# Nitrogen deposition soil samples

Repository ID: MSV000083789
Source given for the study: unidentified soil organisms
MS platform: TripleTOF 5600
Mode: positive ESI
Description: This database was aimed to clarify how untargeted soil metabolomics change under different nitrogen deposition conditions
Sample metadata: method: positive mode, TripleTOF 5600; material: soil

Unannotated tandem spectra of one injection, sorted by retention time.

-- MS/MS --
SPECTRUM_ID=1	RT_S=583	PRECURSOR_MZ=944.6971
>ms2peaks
(81.0740,317) / (157.1203,442) / (299.2247,610) / (384.3477,2764) /
(412.3474,1431) / (459.3311,755) / (463.3812,2276) / (729.5409,1904) /
(891.6092,10000) / (891.6754,5264) / (908.6066,3188) / (909.6351,5315) /
(909.6776,5315)

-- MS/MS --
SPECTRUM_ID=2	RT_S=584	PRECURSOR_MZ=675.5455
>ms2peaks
(80.0512,567) / (109.1010,442) / (368.3076,811) / (385.3234,3320) /
(619.4744,10000) / (640.4850,8561) / (640.5540,7492) / (640.5936,5352) /
(640.6351,3212) / (657.5275,9759) / (657.5875,1084)

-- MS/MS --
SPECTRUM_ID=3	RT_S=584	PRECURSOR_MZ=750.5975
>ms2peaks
(119.0908,507) / (261.2364,751) / (423.3595,1274) / (439.3582,649) /
(441.3128,976) / (561.4731,1101) / (697.5503,1227) / (705.5441,1646) /
(715.5835,1243) / (725.5865,10000) / (725.6120,9565) / (732.5486,4402) /
(732.6353,1677) / (750.5947,9912)

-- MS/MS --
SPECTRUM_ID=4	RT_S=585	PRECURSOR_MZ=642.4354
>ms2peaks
(105.0702,9106) / (385.2899,1660) / (385.3076,831) / (423.3686,518) /
(503.3242,595) / (505.3488,1958) / (519.3209,1088) / (579.4811,703) /
(589.4700,644) / (607.4016,654) / (607.4832,849) / (625.3989,10000) /
(625.4509,701) / (642.4315,504)

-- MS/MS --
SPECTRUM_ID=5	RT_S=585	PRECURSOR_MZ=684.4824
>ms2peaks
(105.0701,1554) / (341.0182,823) / (384.3227,1582) / (385.3268,2201) /
(402.3632,809) / (625.3944,1907) / (631.5036,1127) / (631.5391,901) /
(648.5543,1022) / (648.6067,1371) / (648.6354,10000) / (649.4814,1829) /
(666.5793,2316) / (666.6033,6221)

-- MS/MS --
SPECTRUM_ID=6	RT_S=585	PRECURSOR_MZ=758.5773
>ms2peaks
(213.1614,1114) / (231.1715,2827) / (411.3377,1375) / (449.3697,2335) /
(566.4595,2017) / (651.5397,1298) / (679.5359,10000) / (705.5539,1801) /
(723.5818,1824) / (723.5982,1368) / (740.5627,922) / (740.6703,3230) /
(741.6470,923) / (758.5775,3372)

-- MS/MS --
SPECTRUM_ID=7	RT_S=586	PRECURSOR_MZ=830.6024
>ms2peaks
(395.3524,754) / (455.3400,809) / (473.4377,5947) / (491.4392,1050) /
(491.4643,840) / (493.3762,1052) / (631.4944,715) / (649.5005,10000) /
(795.5999,1203) / (795.6702,535) / (812.5157,540) / (812.5540,1351) /
(813.5629,541) / (830.6078,3125)

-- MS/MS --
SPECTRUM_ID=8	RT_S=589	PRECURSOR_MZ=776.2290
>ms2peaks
(223.0623,1418) / (267.0005,2103) / (281.0504,4543) / (297.0840,1333) /
(341.0190,3542) / (355.0698,10000) / (371.1021,6846) / (415.0354,894) /
(429.0888,4556) / (445.1179,3875) / (503.1063,2610) / (519.1414,831) /
(741.1933,858) / (776.2308,2756)

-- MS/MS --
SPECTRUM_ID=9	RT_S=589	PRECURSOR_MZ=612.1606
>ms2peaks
(73.0485,547) / (207.0326,2603) / (221.0871,482) / (223.0643,3186) /
(267.0007,2068) / (281.0516,10000) / (297.0837,2852) / (299.0662,1002) /
(355.0704,8979) / (357.0703,810) / (371.1024,1368) / (576.5230,1030) /
(594.5464,678) / (595.1410,537)

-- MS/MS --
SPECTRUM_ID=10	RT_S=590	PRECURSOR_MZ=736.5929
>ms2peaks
(86.0987,1407) / (227.1793,944) / (245.1850,4814) / (358.2671,1145) /
(475.3843,2338) / (493.4039,1190) / (602.4305,2632) / (602.4567,1647) /
(606.4830,3027) / (691.5714,1826) / (715.5217,9185) / (719.5618,10000) /
(720.5679,1697) / (736.6015,7188)

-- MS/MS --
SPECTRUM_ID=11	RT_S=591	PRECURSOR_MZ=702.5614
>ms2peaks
(105.0702,238) / (131.0860,228) / (355.2963,372) / (356.3006,302) /
(384.3243,2593) / (385.3282,3140) / (386.3398,410) / (401.3490,1481) /
(402.3557,2922) / (403.3620,179) / (666.5958,10000) / (667.6062,1152) /
(684.6066,1921) / (685.6161,471)

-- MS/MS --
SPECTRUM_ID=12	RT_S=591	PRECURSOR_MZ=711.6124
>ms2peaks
(86.0980,1549) / (227.1740,457) / (245.1868,3308) / (246.1893,1495) /
(421.3818,622) / (422.3797,755) / (449.3706,1235) / (450.3772,2698) /
(467.3898,541) / (468.3867,857) / (580.4707,514) / (581.4693,2620) /
(666.5588,710) / (694.5532,10000)

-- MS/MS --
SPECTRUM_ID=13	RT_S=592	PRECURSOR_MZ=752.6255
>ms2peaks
(86.0974,1562) / (227.1788,944) / (245.1875,7229) / (358.2779,1481) /
(384.3335,3007) / (401.3546,1255) / (449.3741,3709) / (467.3793,948) /
(580.4565,3525) / (580.4861,1132) / (665.5672,969) / (665.6047,1131) /
(693.5605,10000) / (717.5637,2424)

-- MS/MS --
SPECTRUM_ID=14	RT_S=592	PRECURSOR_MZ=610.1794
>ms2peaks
(221.0825,2056) / (266.9975,2546) / (279.2305,1956) / (281.0450,1741) /
(323.2568,1866) / (323.2698,1637) / (341.2740,2323) / (355.0667,10000) /
(400.9899,2250) / (413.3698,1587) / (415.0457,1414) / (575.4631,3535) /
(592.5089,1680) / (592.5358,2211)

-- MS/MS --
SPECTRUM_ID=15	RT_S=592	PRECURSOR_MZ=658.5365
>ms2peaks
(358.3107,3809) / (359.3105,7358) / (378.3355,3425) / (386.3315,2966) /
(622.4850,5649) / (622.5693,10000) / (623.4369,5654) / (623.4877,7852) /
(640.5212,2546) / (640.5472,2866) / (640.5759,9531) / (641.4739,5098) /
(641.5865,5098) / (658.5359,4824)

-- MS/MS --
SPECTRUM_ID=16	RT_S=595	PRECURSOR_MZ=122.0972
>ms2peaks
(53.0423,591) / (65.0413,532) / (66.0487,372) / (77.0399,3008) /
(78.0367,388) / (79.0562,3608) / (80.0504,513) / (81.0724,393) /
(92.0515,444) / (94.0682,261) / (106.0659,3064) / (107.0748,1443) /
(120.0820,895) / (122.0970,10000)

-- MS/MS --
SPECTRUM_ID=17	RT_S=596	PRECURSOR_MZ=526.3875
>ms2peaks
(69.0761,1069) / (80.0521,10000) / (81.0711,356) / (83.0884,548) /
(95.0845,1444) / (109.1021,413) / (137.1321,231) / (219.1769,877) /
(227.2045,2233) / (251.1889,1252) / (261.1704,319) / (473.4804,4297) /
(485.3729,1305) / (491.4989,3503)

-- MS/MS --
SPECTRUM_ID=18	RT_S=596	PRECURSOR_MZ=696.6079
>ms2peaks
(95.0877,880) / (264.2748,733) / (379.3227,1171) / (615.5201,746) /
(642.6154,1715) / (643.6005,953) / (660.5914,3767) / (661.5120,2532) /
(678.5905,10000) / (679.4344,980) / (679.4686,2057) / (679.5596,980) /
(679.6185,980) / (696.6158,5444)

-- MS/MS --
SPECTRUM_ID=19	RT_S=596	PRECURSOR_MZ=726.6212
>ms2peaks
(364.3605,824) / (381.3824,2396) / (546.4777,865) / (645.6269,9037) /
(663.6309,2696) / (673.5737,1334) / (681.6455,10000) / (681.6972,761) /
(690.5730,542) / (708.5453,985) / (708.6025,1036) / (708.6485,1094) /
(709.5594,548) / (709.5855,1095)

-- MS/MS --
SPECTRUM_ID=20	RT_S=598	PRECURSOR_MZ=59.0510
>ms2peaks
(41.0429,929) / (42.0122,1707) / (43.0208,10000) / (44.0288,641) /
(53.0048,1055)

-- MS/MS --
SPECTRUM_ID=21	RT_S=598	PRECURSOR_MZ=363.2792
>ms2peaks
(83.0535,168) / (130.0615,210) / (134.0973,213) / (146.0984,1183) /
(156.0770,460) / (170.0982,721) / (171.1026,201) / (173.0849,485) /
(174.0766,243) / (176.1422,778) / (184.1098,333) / (186.1268,5186) /
(346.1604,1707) / (363.2762,10000)

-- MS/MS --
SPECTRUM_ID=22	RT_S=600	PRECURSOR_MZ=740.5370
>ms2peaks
(307.2238,958) / (311.2567,2223) / (364.3548,1044) / (381.3862,2941) /
(425.3525,1018) / (543.4328,1279) / (561.4252,909) / (561.4446,1299) /
(645.6208,10000) / (663.6345,1342) / (681.6529,7657) / (722.6017,1905) /
(722.6362,2453) / (740.5282,2792)

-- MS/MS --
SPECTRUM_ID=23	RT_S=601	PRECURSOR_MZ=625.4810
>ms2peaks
(95.0881,901) / (133.1009,1244) / (181.1193,3718) / (273.2274,1019) /
(301.1821,1871) / (314.2808,1093) / (338.2820,2125) / (383.3396,2412) /
(423.3567,1268) / (565.4729,1099) / (590.4819,7852) / (607.5238,3418) /
(608.4893,2659) / (625.4730,10000)

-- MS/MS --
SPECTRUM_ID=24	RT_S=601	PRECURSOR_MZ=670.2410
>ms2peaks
(221.0848,670) / (266.9982,2151) / (281.0507,2308) / (339.2933,830) /
(341.0180,1276) / (355.0699,10000) / (371.1017,2365) / (371.1161,1212) /
(400.9893,1083) / (429.0866,747) / (445.1214,634) / (635.5845,757) /
(652.5735,921) / (653.5387,768)

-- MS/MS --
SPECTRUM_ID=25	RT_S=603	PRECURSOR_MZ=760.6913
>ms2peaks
(355.2965,408) / (367.2989,417) / (384.3275,3284) / (386.3451,289) /
(401.3542,3345) / (665.5956,10000) / (683.5839,809) / (683.6073,1667) /
(684.6182,265) / (701.6185,5083) / (701.6638,190) / (724.6511,208) /
(725.5557,375) / (760.6951,980)

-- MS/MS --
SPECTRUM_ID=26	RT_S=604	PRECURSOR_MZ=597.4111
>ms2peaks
(95.0878,229) / (218.2001,253) / (409.3462,2754) / (409.3816,346) /
(411.3702,347) / (543.5429,299) / (561.4792,1115) / (579.3977,515) /
(579.4283,412) / (579.4560,464) / (579.5176,927) / (579.5640,670) /
(595.5479,841) / (597.4047,10000)

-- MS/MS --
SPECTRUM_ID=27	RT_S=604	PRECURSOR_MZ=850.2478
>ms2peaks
(223.0619,820) / (266.9988,1313) / (281.0488,2505) / (297.0799,654) /
(341.0182,2297) / (355.0702,10000) / (371.1018,6323) / (415.0357,618) /
(429.0882,3884) / (445.1178,3157) / (503.1073,696) / (519.1424,687) /
(815.2072,1068) / (850.2501,3696)

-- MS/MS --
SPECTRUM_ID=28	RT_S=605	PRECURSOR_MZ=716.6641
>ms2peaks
(105.0696,580) / (355.3003,665) / (358.3091,5747) / (367.2943,291) /
(375.3381,1891) / (384.3280,3572) / (401.3537,2283) / (631.4879,232) /
(639.5763,10000) / (657.5872,2954) / (663.5692,725) / (680.6054,360) /
(681.5812,390) / (699.6115,320)

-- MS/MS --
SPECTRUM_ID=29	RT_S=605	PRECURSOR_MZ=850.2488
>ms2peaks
(207.0322,434) / (223.0642,843) / (267.0013,1112) / (281.0525,2773) /
(297.0837,957) / (341.0186,3062) / (355.0711,10000) / (371.1022,5405) /
(429.0902,3345) / (445.1210,2795) / (503.1059,1260) / (519.1397,615) /
(815.2038,2428) / (850.2468,3118)

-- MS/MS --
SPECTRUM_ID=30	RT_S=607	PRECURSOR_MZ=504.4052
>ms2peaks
(74.0994,1631) / (80.0519,10000) / (81.0734,455) / (89.0580,954) /
(159.0711,1274) / (161.1254,962) / (234.9362,387)

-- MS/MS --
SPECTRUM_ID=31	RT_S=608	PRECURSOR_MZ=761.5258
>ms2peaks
(356.3051,267) / (358.3156,218) / (384.3251,1323) / (385.3284,1979) /
(401.3545,1427) / (402.3536,1512) / (665.6050,595) / (666.5969,10000) /
(684.5460,253) / (684.6060,1968) / (701.6116,483) / (702.6147,6055) /
(725.5200,241) / (726.5967,211)

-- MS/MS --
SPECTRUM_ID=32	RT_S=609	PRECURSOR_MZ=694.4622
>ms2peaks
(227.1966,2024) / (381.3829,2097) / (461.3620,2306) / (565.3118,3191) /
(621.3514,2008) / (631.4225,2024) / (659.5402,6897) / (659.5913,10000) /
(659.6453,3792) / (676.5837,2793) / (676.6177,4890) / (676.6528,3493) /
(677.4365,3495) / (694.4722,2123)

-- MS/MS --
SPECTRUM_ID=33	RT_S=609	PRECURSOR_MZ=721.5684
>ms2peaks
(385.3312,3568) / (386.3288,3335) / (402.3579,5834) / (403.3611,8761) /
(411.3441,1965) / (667.6046,3130) / (668.5844,9696) / (668.6132,10000) /
(686.6110,8255) / (686.6453,1904) / (703.4640,1928) / (703.5483,6426) /
(704.6089,3859) / (704.6427,2573)

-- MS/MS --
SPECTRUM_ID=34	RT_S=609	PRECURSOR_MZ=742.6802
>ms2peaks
(384.3224,4011) / (385.3423,385) / (401.3484,3574) / (411.3642,397) /
(647.6292,570) / (665.5911,10000) / (665.6530,366) / (666.5987,905) /
(683.5884,1495) / (683.6182,810) / (683.6465,803) / (689.5483,919) /
(689.5857,515) / (724.5933,377)

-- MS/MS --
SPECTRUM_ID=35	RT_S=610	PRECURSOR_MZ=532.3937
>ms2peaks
(89.0590,986) / (136.1105,609) / (173.0793,458) / (360.3339,5288) /
(497.3826,777) / (497.4472,5439) / (497.4677,2330) / (514.4211,1580) /
(514.4404,4738) / (532.3954,10000)

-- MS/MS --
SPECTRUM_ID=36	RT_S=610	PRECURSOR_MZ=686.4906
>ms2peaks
(105.0712,372) / (355.0674,295) / (384.3233,1216) / (385.3317,1502) /
(386.3394,3043) / (387.3452,2573) / (401.3542,658) / (402.3549,1331) /
(403.3700,1231) / (404.3711,933) / (633.5295,280) / (650.6049,477) /
(668.6171,10000) / (669.6346,1381)

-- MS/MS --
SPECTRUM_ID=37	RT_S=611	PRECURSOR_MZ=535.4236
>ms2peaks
(94.0663,1005) / (135.1159,441) / (221.0901,423) / (248.1988,9111) /
(281.0559,3015) / (290.2453,4663) / (326.9709,520) / (332.2940,10000) /
(381.3040,556) / (503.1084,851) / (518.2147,432) / (518.2404,1080) /
(519.1459,649) / (535.4252,5791)

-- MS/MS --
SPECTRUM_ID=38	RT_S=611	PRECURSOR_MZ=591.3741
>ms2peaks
(81.0711,204) / (85.1044,209) / (107.0931,235) / (111.1177,239) /
(116.9699,1219) / (129.0530,258) / (193.1127,159) / (195.0366,10000) /
(313.2728,1254) / (335.2569,156) / (335.2698,208) / (573.4733,611) /
(573.5142,814) / (574.2952,2371)

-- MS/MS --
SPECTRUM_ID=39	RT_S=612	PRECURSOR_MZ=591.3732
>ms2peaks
(93.0739,319) / (116.9687,1221) / (161.1311,360) / (175.0985,507) /
(195.0357,10000) / (261.2245,458) / (313.2653,878) / (396.3669,376) /
(528.4413,869) / (573.4807,679) / (573.5097,679) / (574.2834,679) /
(574.3130,623) / (591.3732,460)

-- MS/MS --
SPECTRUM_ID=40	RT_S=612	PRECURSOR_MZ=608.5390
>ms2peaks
(133.0860,1359) / (179.1434,1273) / (243.2387,1271) / (313.2731,1442) /
(360.3320,1203) / (437.3440,1610) / (555.5076,1494) / (573.4766,1735) /
(590.4302,1541) / (590.4890,10000) / (590.5341,2752) / (590.5659,1211) /
(591.3758,1101) / (591.5012,1101)

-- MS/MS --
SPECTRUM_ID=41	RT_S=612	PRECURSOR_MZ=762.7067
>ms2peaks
(121.0658,1190) / (165.1630,645) / (177.1213,542) / (275.2727,643) /
(385.3285,533) / (397.3427,10000) / (663.6439,1099) / (665.5944,1201) /
(667.6033,3289) / (685.6298,508) / (703.6174,1644) / (744.5565,946) /
(745.4019,423) / (762.7100,425)

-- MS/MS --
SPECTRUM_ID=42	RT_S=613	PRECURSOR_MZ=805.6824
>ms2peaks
(81.0728,367) / (83.0870,1337) / (97.1032,282) / (121.0661,2128) /
(121.0860,366) / (135.0782,349) / (139.1491,449) / (179.1776,492) /
(207.2014,353) / (269.1906,491) / (275.2746,656) / (397.3459,10000) /
(409.3492,9268) / (770.6000,303)

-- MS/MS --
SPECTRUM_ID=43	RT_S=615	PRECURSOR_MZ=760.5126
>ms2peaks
(80.0508,436) / (119.0840,466) / (355.3074,334) / (367.3011,378) /
(384.3271,3826) / (401.3473,2803) / (412.3552,294) / (665.5952,10000) /
(681.4579,319) / (681.4860,1065) / (683.6022,2334) / (701.6107,4905) /
(725.5695,403) / (760.5172,524)

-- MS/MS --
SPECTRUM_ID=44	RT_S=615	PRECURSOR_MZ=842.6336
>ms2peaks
(384.3232,3049) / (401.3466,1066) / (461.3171,2285) / (461.3391,1622) /
(479.3301,584) / (662.5973,1830) / (665.5601,917) / (665.6103,2522) /
(680.5916,1392) / (680.6206,2086) / (757.5405,978) / (775.5752,3218) /
(789.6005,749) / (842.6325,10000)

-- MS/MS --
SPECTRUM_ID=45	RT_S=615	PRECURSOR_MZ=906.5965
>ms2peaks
(279.2298,1787) / (481.3348,3911) / (565.4691,3816) / (605.4261,3510) /
(623.4324,10000) / (655.4525,1370) / (789.4741,2254) / (789.4973,1503) /
(835.6227,2061) / (839.5572,1550) / (871.6635,2633) / (889.3733,5584) /
(889.4005,3722) / (889.6837,3207)

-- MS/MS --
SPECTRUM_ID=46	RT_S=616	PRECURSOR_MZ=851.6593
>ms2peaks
(195.0354,8421) / (372.1058,3323) / (395.1729,7707) / (401.3675,3883) /
(441.3072,2714) / (665.5892,10000) / (756.6194,2370) / (780.6266,6019) /
(815.5949,4921) / (816.6642,4925) / (833.5580,4974) / (833.7314,3731) /
(834.5942,2489) / (834.7148,7466)

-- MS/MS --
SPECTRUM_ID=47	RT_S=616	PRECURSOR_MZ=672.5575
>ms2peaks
(165.0929,1993) / (335.2518,1003) / (373.3364,1237) / (385.3276,1260) /
(402.3448,818) / (427.3579,1248) / (582.5349,1039) / (609.4885,5229) /
(618.5862,2141) / (636.5998,3772) / (637.5656,796) / (654.5886,10000) /
(654.6284,3308) / (672.5539,1819)

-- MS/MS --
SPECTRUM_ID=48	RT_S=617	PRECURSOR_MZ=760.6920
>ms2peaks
(355.3073,446) / (367.3203,314) / (372.3191,334) / (384.3237,4070) /
(401.3493,3257) / (498.3746,648) / (665.5954,10000) / (666.5990,666) /
(683.6035,2012) / (683.6346,333) / (688.6319,831) / (701.6141,6890) /
(725.6099,343) / (760.6958,564)

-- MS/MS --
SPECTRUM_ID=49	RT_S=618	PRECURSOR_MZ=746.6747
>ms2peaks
(117.0710,121) / (131.0845,149) / (355.2961,392) / (367.2957,177) /
(384.3263,4202) / (401.3532,3301) / (665.5956,10000) / (666.6140,135) /
(669.6180,128) / (683.6062,2061) / (701.6152,4780) / (702.6315,196) /
(729.6368,190) / (746.6727,468)

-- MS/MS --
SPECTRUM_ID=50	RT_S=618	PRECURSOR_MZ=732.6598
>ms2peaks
(184.0773,3982) / (262.2545,2158) / (384.3308,4840) / (401.3459,5735) /
(534.4908,2166) / (552.4999,7846) / (570.4972,2233) / (665.5674,5676) /
(665.6029,10000) / (669.6002,2597) / (697.5656,3887) / (701.6243,7070) /
(715.6090,2168) / (732.6564,3260)

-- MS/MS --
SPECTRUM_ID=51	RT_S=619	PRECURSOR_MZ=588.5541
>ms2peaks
(81.0693,1579) / (213.1103,3110) / (381.3608,1957) / (393.3541,2981) /
(395.3656,6445) / (397.3519,2497) / (552.4536,2355) / (552.4843,1767) /
(552.5090,2356) / (553.4505,10000) / (553.5145,4421) / (570.4846,4187) /
(570.5076,3291) / (588.5536,3341)

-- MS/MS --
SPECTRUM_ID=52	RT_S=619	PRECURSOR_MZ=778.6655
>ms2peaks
(121.1007,3989) / (135.1165,2942) / (149.1305,3831) / (215.1769,4087) /
(243.2101,2644) / (295.2351,3123) / (395.3690,2649) / (693.5786,7656) /
(693.6418,3191) / (711.5982,10000) / (725.5226,4568) / (725.5606,6528) /
(743.6113,2974) / (778.6620,2705)

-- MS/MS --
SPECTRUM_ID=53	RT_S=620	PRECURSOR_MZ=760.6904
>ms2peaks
(384.3257,1521) / (401.3517,2136) / (498.3853,709) / (665.5953,5820) /
(666.5978,306) / (683.6057,1565) / (684.6203,271) / (701.6169,3777) /
(702.6385,355) / (723.5961,10000) / (723.6557,365) / (725.5602,199) /
(725.6087,319) / (760.6987,631)

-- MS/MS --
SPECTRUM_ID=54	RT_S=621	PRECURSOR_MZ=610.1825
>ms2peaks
(73.0486,1050) / (147.0639,1091) / (221.0824,2666) / (266.9995,2554) /
(281.0509,2226) / (355.0671,10000) / (356.0655,630) / (400.9817,1331) /
(574.5024,800) / (575.4824,720) / (592.5480,1458) / (592.5596,2106) /
(593.4554,813) / (610.1805,4939)

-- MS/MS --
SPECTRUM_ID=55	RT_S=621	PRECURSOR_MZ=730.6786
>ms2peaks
(184.0741,3611) / (383.3338,1192) / (384.3212,1462) / (384.3437,728) /
(385.3416,1241) / (386.3429,3572) / (401.3540,1219) / (413.3657,714) /
(647.6490,1072) / (667.6118,10000) / (685.6147,858) / (685.6455,1472) /
(694.6403,1971) / (712.6352,750)

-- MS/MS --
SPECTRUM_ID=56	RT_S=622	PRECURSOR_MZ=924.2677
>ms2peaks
(223.0631,767) / (266.9970,1138) / (281.0525,2184) / (341.0177,2238) /
(355.0705,10000) / (371.1029,7578) / (411.3656,656) / (415.0369,605) /
(429.0869,7090) / (445.1190,3462) / (503.1055,925) / (519.1342,543) /
(889.2402,1517) / (924.2629,7021)

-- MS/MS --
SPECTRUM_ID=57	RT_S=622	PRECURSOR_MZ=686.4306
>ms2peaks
(80.0514,2200) / (384.3250,1050) / (385.3291,1246) / (386.3412,2812) /
(387.3434,2328) / (401.3548,734) / (402.3569,994) / (403.3677,873) /
(404.3680,867) / (495.2601,837) / (551.3323,587) / (607.3884,1059) /
(668.6131,10000) / (669.6271,1235)

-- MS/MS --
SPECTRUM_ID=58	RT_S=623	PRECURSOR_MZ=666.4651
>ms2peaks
(381.3797,812) / (382.3903,937) / (383.3905,521) / (384.4030,1179) /
(385.3288,732) / (401.3514,569) / (439.2019,928) / (495.2660,3772) /
(551.3257,2822) / (607.3622,481) / (607.3885,4758) / (648.5601,587) /
(648.6451,10000) / (666.4647,7983)

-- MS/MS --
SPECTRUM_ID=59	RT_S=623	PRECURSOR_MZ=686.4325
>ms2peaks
(80.0516,4028) / (384.3247,1198) / (385.3309,1334) / (386.3419,3730) /
(387.3454,2751) / (401.3514,908) / (402.3571,1068) / (403.3730,1183) /
(404.3725,956) / (495.2669,1360) / (551.3299,969) / (607.3890,1467) /
(668.6144,10000) / (686.4300,1556)

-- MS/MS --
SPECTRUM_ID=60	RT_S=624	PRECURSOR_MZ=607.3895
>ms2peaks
(195.0349,178) / (327.0769,1381) / (383.1458,2419) / (439.2014,3889) /
(495.2646,10000) / (551.2903,580) / (551.3022,454) / (551.3307,4417) /
(551.3804,174) / (573.2995,131) / (589.4313,135) / (589.5508,201) /
(607.3864,6997)

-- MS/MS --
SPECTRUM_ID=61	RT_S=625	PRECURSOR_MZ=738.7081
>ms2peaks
(145.1005,523) / (262.2503,844) / (552.4786,1396) / (552.5032,989) /
(559.5912,495) / (677.6829,1902) / (677.7092,1716) / (703.5212,745) /
(703.6062,743) / (703.6311,757) / (703.6675,10000) / (720.6693,747) /
(720.6917,1036) / (738.7011,6592)

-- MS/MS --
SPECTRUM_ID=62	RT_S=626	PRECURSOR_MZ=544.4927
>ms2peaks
(60.0453,376) / (225.2170,885) / (244.2306,679) / (252.2713,557) /
(264.2676,3501) / (282.2798,4661) / (300.2926,2382) / (490.4529,1556) /
(508.4601,1527) / (508.4969,612) / (526.4735,10000) / (527.5012,435) /
(527.5204,374) / (544.4852,6333)

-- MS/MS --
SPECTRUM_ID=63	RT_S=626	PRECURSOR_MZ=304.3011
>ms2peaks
(58.0686,895) / (65.0418,413) / (73.0292,204) / (91.0562,8584) /
(94.0634,233) / (212.2394,4795) / (220.1723,1109) / (304.3047,10000)

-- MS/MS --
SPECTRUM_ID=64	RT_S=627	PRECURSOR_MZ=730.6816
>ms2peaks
(105.0706,285) / (355.2962,322) / (367.3018,159) / (384.3254,2195) /
(386.3409,3467) / (401.3510,1907) / (403.3670,1715) / (667.6109,10000) /
(668.6171,533) / (685.6205,3608) / (695.6464,114) / (707.6038,2231) /
(708.6083,127) / (730.6830,1274)

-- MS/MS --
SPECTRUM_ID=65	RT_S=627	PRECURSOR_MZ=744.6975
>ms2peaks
(105.0716,237) / (184.0743,205) / (355.3036,254) / (367.2999,106) /
(384.3279,2216) / (386.3427,3408) / (401.3547,1237) / (403.3685,1765) /
(667.6114,10000) / (668.6099,104) / (685.6199,3276) / (744.6958,1272)

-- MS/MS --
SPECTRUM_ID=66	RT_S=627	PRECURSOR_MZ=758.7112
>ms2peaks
(74.0979,3032) / (355.0849,268) / (384.3285,3257) / (386.3418,5752) /
(395.3599,493) / (401.3530,1135) / (403.3622,567) / (403.4076,285) /
(411.3563,1691) / (667.5569,919) / (667.6112,7788) / (667.6569,784) /
(685.6140,3298) / (758.7128,10000)

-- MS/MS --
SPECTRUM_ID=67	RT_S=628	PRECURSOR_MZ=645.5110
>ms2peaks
(250.0636,184) / (306.1287,147) / (362.1891,856) / (418.2501,2299) /
(474.3119,6558) / (475.3061,122) / (530.3252,125) / (530.3720,4036) /
(586.4333,10000) / (587.4708,198) / (645.5109,1921)

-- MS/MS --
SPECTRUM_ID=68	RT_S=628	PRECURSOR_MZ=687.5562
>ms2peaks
(102.1287,510) / (105.0709,456) / (384.3287,591) / (385.3290,1285) /
(386.3381,2455) / (387.3456,3403) / (388.3494,2100) / (401.3532,245) /
(402.3572,822) / (403.3611,1377) / (404.3716,1198) / (405.3741,776) /
(667.6062,355) / (669.6171,10000)

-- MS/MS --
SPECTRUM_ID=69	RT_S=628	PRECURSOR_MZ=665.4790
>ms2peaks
(80.0509,100) / (100.1128,829) / (117.1389,156) / (364.3556,851) /
(366.3710,740) / (381.3828,2776) / (383.3976,2708) / (418.2489,222) /
(474.3117,1205) / (530.3735,933) / (586.4380,1829) / (629.6255,204) /
(647.6398,10000)

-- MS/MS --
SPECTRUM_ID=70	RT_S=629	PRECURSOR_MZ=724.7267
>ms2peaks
(100.1125,471) / (276.2718,305) / (364.3518,291) / (366.3765,458) /
(381.3800,1347) / (383.3969,1723) / (647.5870,204) / (647.6419,10000) /
(648.6589,205) / (665.6523,6936) / (666.6655,137) / (689.5370,134)

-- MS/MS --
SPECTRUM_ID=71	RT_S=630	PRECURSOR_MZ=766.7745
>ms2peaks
(102.1292,10000) / (383.3962,1093) / (647.6409,6709) / (648.6360,1652) /
(648.6653,1152) / (649.6554,4551) / (665.6553,6963) / (666.6309,1013) /
(666.6567,1051) / (667.6564,3911) / (707.4626,963) / (708.5981,4263) /
(749.6042,2559) / (766.7690,4451)

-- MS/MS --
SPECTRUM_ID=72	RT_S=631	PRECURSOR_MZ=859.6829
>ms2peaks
(116.9692,374) / (195.0345,2209) / (241.2170,263) / (269.2464,341) /
(364.3613,308) / (366.3749,823) / (381.3838,1305) / (383.3990,1201) /
(647.6398,10000) / (661.5829,277) / (665.6513,5620) / (710.6151,1003) /
(710.6481,287) / (859.6827,538)

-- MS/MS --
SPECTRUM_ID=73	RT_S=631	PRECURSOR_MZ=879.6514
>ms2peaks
(116.9685,445) / (134.9785,239) / (195.0358,10000) / (214.2422,188) /
(386.3422,202) / (401.3470,206) / (403.3748,310) / (601.4728,316) /
(667.6083,2224) / (685.5676,270) / (685.6255,1853) / (686.6342,607) /
(687.6384,202) / (879.6393,3911)

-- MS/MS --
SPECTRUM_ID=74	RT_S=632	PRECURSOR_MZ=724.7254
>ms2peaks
(100.1130,368) / (364.3559,329) / (366.3720,659) / (381.3850,1216) /
(381.4045,338) / (383.4009,1684) / (629.6412,127) / (647.6426,10000) /
(648.6508,114) / (665.5953,127) / (665.6535,6951) / (666.6568,180) /
(706.6556,164)

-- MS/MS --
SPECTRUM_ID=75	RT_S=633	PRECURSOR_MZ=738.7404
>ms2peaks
(74.0987,709) / (381.3769,1050) / (381.3916,415) / (383.4026,640) /
(583.4656,517) / (647.6014,545) / (647.6366,10000) / (665.6605,5541) /
(721.5624,1227) / (736.4980,658) / (736.5347,1937) / (736.5879,658) /
(736.6262,620) / (738.7351,388)

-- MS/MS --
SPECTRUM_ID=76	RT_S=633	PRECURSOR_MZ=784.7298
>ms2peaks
(100.1135,639) / (384.3271,1608) / (386.3422,1528) / (401.3482,1560) /
(403.3691,931) / (647.6154,590) / (667.6090,10000) / (667.6588,439) /
(685.6183,4150) / (685.6769,442) / (738.5811,430) / (766.6027,1138) /
(767.5201,350) / (784.7284,3967)

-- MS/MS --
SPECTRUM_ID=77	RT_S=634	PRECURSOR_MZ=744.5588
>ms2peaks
(184.0717,328) / (283.2291,573) / (311.2581,1661) / (339.2906,792) /
(384.3230,1539) / (386.3398,3130) / (401.3337,240) / (401.3533,1742) /
(403.3658,1456) / (547.4690,2289) / (565.4952,277) / (667.6094,10000) /
(685.6206,3826) / (744.5488,539)

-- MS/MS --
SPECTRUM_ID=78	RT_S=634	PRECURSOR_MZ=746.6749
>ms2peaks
(355.3012,409) / (367.2976,311) / (384.3259,3550) / (386.3361,306) /
(401.3521,2876) / (403.3615,285) / (665.5944,10000) / (666.6022,284) /
(669.6183,1026) / (683.6027,1631) / (687.6232,339) / (701.6149,5273) /
(729.6642,245) / (746.6661,431)

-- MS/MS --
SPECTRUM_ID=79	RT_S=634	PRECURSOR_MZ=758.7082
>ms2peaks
(74.0988,3526) / (117.0691,923) / (184.0754,5108) / (281.0632,864) /
(384.2978,841) / (384.3206,6103) / (401.3487,2753) / (663.5819,1327) /
(665.5718,1431) / (665.6003,2539) / (667.6039,3545) / (685.6263,1799) /
(695.6327,2604) / (758.7139,10000)

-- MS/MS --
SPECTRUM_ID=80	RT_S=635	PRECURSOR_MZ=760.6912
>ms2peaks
(355.3000,602) / (384.3287,3286) / (395.3758,260) / (401.3508,3003) /
(665.5982,10000) / (666.6005,615) / (683.6088,2607) / (687.6464,329) /
(701.6155,5029) / (736.5240,1538) / (736.5592,285) / (736.5941,285) /
(736.6262,302) / (760.6913,885)

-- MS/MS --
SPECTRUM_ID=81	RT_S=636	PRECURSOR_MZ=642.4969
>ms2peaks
(80.0512,556) / (136.1140,206) / (276.2312,1904) / (297.1942,384) /
(318.2810,3635) / (339.2380,439) / (360.3254,7041) / (381.2875,706) /
(521.4154,543) / (561.6768,339) / (563.4121,464) / (563.4543,10000) /
(607.5217,440) / (624.5947,308)

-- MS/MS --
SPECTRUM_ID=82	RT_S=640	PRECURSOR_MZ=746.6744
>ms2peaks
(105.0702,150) / (282.2792,251) / (355.3028,314) / (384.3259,3352) /
(385.3371,245) / (401.3539,3169) / (405.3776,199) / (536.5131,256) /
(554.5180,261) / (665.5951,10000) / (669.6151,475) / (683.6064,2590) /
(701.6200,4968) / (746.6769,767)

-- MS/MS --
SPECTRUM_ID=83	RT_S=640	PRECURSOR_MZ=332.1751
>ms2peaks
(91.0543,5708) / (93.0679,2892) / (94.0680,2909) / (99.0439,1790) /
(105.0700,4919) / (107.0537,4966) / (108.0505,1870) / (133.0659,10000) /
(134.0649,4167) / (159.0840,3026) / (164.0786,4608) / (165.0816,3853) /
(185.1280,2449) / (191.0934,4145)

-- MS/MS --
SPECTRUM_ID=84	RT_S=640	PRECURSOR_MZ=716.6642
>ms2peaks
(384.3250,3059) / (400.3533,4087) / (401.3551,2335) / (417.3798,1682) /
(536.4977,5220) / (554.5035,4858) / (554.5342,1245) / (639.5786,1420) /
(667.6051,2341) / (680.6201,1556) / (681.6229,10000) / (698.5657,1004) /
(699.6068,1486) / (699.6428,1824)

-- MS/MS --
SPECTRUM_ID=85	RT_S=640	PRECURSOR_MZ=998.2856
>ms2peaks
(281.0515,1886) / (341.0189,2235) / (355.0700,6050) / (371.1041,6289) /
(415.0432,590) / (429.0908,4504) / (445.1218,4104) / (503.1097,1859) /
(519.1393,934) / (775.5056,802) / (775.5576,1207) / (947.2418,547) /
(963.2493,2507) / (998.2895,10000)

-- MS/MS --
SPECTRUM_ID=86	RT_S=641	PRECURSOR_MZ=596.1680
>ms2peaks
(73.0493,864) / (147.0649,845) / (221.0865,2169) / (251.2352,1707) /
(266.9983,2352) / (279.2348,1013) / (281.0524,2006) / (289.2540,1029) /
(297.2435,1249) / (307.2647,1453) / (355.0711,10000) / (400.9864,1683) /
(561.4743,1216) / (596.1667,4243)

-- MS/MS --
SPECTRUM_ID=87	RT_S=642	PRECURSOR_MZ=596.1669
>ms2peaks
(73.0480,1052) / (221.0868,2201) / (251.2359,1371) / (266.9998,3835) /
(279.2325,2125) / (281.0524,3513) / (289.2526,1801) / (297.2445,1262) /
(307.2622,1626) / (355.0703,10000) / (400.9907,1583) / (561.4833,910) /
(579.4971,1392) / (596.1647,5303)

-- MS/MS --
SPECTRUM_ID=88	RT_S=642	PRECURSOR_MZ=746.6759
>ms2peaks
(105.0714,212) / (355.3015,609) / (367.2997,298) / (384.3275,4231) /
(387.3438,158) / (401.3546,3101) / (665.5980,10000) / (666.5876,339) /
(669.6238,613) / (683.5991,2346) / (687.6255,280) / (693.6446,211) /
(701.6190,5171) / (746.6809,800)

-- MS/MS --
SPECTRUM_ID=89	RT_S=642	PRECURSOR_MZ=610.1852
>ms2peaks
(95.0941,434) / (147.0660,1074) / (221.0832,2534) / (261.2308,411) /
(266.9953,2327) / (281.0520,2438) / (355.0691,10000) / (361.3272,604) /
(400.9951,1018) / (415.0438,776) / (489.0521,913) / (565.4843,680) /
(592.5272,2166) / (592.5796,2150)

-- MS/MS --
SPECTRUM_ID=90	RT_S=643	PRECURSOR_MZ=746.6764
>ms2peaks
(105.0709,135) / (117.0704,153) / (355.2949,413) / (384.3262,3892) /
(401.3533,3235) / (665.5955,10000) / (666.6032,292) / (669.6188,554) /
(683.5671,339) / (683.6074,1908) / (683.6508,141) / (693.6519,157) /
(701.6166,4644) / (702.6125,133)

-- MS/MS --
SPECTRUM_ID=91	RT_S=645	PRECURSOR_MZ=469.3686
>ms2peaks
(119.0857,67) / (175.0752,212) / (176.0804,142) / (203.0721,1545) /
(204.0651,65) / (204.0786,196) / (205.0863,208) / (217.0830,90) /
(245.1171,167) / (451.4125,65) / (467.8592,99) / (469.3659,10000)
